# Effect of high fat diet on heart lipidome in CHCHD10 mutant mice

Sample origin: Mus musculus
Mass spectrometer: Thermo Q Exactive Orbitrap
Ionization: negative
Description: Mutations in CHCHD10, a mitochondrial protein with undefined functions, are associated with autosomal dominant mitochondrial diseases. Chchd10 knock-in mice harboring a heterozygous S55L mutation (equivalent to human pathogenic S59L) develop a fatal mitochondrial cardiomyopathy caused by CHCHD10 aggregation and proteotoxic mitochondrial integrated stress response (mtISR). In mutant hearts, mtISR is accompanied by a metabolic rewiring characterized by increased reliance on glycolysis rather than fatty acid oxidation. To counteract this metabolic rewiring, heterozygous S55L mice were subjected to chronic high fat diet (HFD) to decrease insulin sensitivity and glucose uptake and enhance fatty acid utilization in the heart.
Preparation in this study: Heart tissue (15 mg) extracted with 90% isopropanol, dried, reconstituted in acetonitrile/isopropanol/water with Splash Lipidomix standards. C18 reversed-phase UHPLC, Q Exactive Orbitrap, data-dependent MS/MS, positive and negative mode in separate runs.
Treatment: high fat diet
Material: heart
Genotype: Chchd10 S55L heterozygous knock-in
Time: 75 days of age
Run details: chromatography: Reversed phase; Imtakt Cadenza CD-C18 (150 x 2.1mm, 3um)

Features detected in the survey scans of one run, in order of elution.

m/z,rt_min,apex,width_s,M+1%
280.9086,1.92,2.8e5,5,-
264.9345,1.92,2.6e5,10,-
364.8700,1.92,1.9e5,7,-
348.8962,1.92,1.9e5,5,-
296.8826,1.92,1.6e5,5,-
206.1035,1.92,1.5e5,7,-
254.9059,1.92,1.1e5,5,-
214.0487,1.92,1.0e5,12,-
244.0465,1.92,8.5e4,4,-
343.1249,1.92,7.8e4,6,-
382.0753,1.92,7.6e4,6,-
341.1094,1.92,6.2e4,7,-
229.0232,1.94,5.0e5,8,-
217.0354,1.94,4.7e5,7,-
313.1134,1.94,3.7e5,5,-
344.0326,1.94,3.1e5,9,-
251.9893,1.94,2.6e5,8,-
384.9961,1.94,2.6e5,9,-
343.9438,1.94,2.6e5,6,-
218.9945,1.94,2.3e5,7,-
349.8890,1.94,2.2e5,5,-
328.0589,1.94,2.2e5,7,-
241.9605,1.94,1.9e5,5,-
377.0859,1.94,1.8e5,6,-
257.9346,1.94,1.8e5,6,-
203.0206,1.94,1.7e5,5,-
266.0374,1.94,1.7e5,6,-
272.0874,1.94,1.7e5,8,-
427.9050,1.94,1.7e5,5,-
336.0259,1.94,1.5e5,8,-
219.9785,1.94,1.4e5,9,-
365.8625,1.94,1.4e5,6,-
282.0111,1.94,1.3e5,8,-
449.9339,1.94,1.2e5,6,-
506.9142,1.94,1.0e5,5,-
352.0527,1.94,1.0e5,8,-
205.9921,1.94,9.3e4,5,-
607.9528,1.94,8.7e4,7,-
316.9823,1.94,8.5e4,8,-
373.9719,1.94,8.4e4,14,-
259.9322,1.94,8.3e4,5,-
220.9916,1.94,8.0e4,7,-
398.9857,1.94,7.9e4,8,-
286.0604,1.94,7.1e4,13,-
382.1010,1.94,6.1e4,12,-
323.0885,1.96,6.2e5,7,-
507.9072,1.96,6.0e5,6,-
298.1136,1.96,5.2e5,7,-
352.1221,1.96,4.7e5,5,-
299.0877,1.96,4.6e5,8,-
283.1137,1.96,4.2e5,8,-
281.0215,1.96,4.1e5,6,-
251.0320,1.96,4.0e5,5,-
284.0414,1.96,4.0e5,8,-
222.0983,1.96,3.7e5,6,-
523.8813,1.96,3.4e5,6,-
315.0247,1.96,3.1e5,6,-
366.9651,1.96,3.0e5,6,-
418.8691,1.96,2.8e5,5,-
420.8662,1.96,2.8e5,5,-
203.9947,1.96,2.8e5,6,-
359.9179,1.96,2.7e5,7,-
325.1253,1.96,2.7e5,6,-
404.9302,1.96,2.6e5,5,-
434.9532,1.96,2.4e5,5,-
350.9915,1.96,2.4e5,6,-
290.0109,1.96,2.4e5,8,-
224.9590,1.96,2.3e5,7,-
370.9400,1.96,2.3e5,6,-
515.9591,1.96,2.2e5,3,-
375.8917,1.96,2.1e5,7,-
454.9015,1.96,2.1e5,6,-
267.0061,1.96,2.1e5,6,-
455.0291,1.96,2.1e5,5,-
444.8722,1.96,1.9e5,5,-
428.8977,1.96,1.9e5,5,-
337.0531,1.96,1.9e5,8,-
290.0342,1.96,1.8e5,7,-
443.8791,1.96,1.8e5,7,-
422.9532,1.96,1.7e5,7,-
341.0999,1.96,1.7e5,5,-
365.9724,1.96,1.7e5,6,-
480.8690,1.96,1.6e5,3,-
414.9598,1.96,1.6e5,5,-
429.0076,1.96,1.6e5,7,-
278.0426,1.96,1.6e5,6,-
420.9049,1.96,1.6e5,8,-
376.0087,1.96,1.5e5,6,-
436.8405,1.96,1.4e5,5,-
522.8883,1.96,1.4e5,7,-
353.0269,1.96,1.4e5,6,-
528.9427,1.96,1.4e5,6,-
376.0202,1.96,1.3e5,6,-
510.0111,1.96,1.3e5,8,-
450.9269,1.96,1.2e5,6,-
368.0260,1.96,1.2e5,7,-
314.0970,1.96,1.2e5,7,-
329.0871,1.96,1.2e5,7,-
294.0542,1.96,1.1e5,5,-
469.0467,1.96,1.1e5,6,-
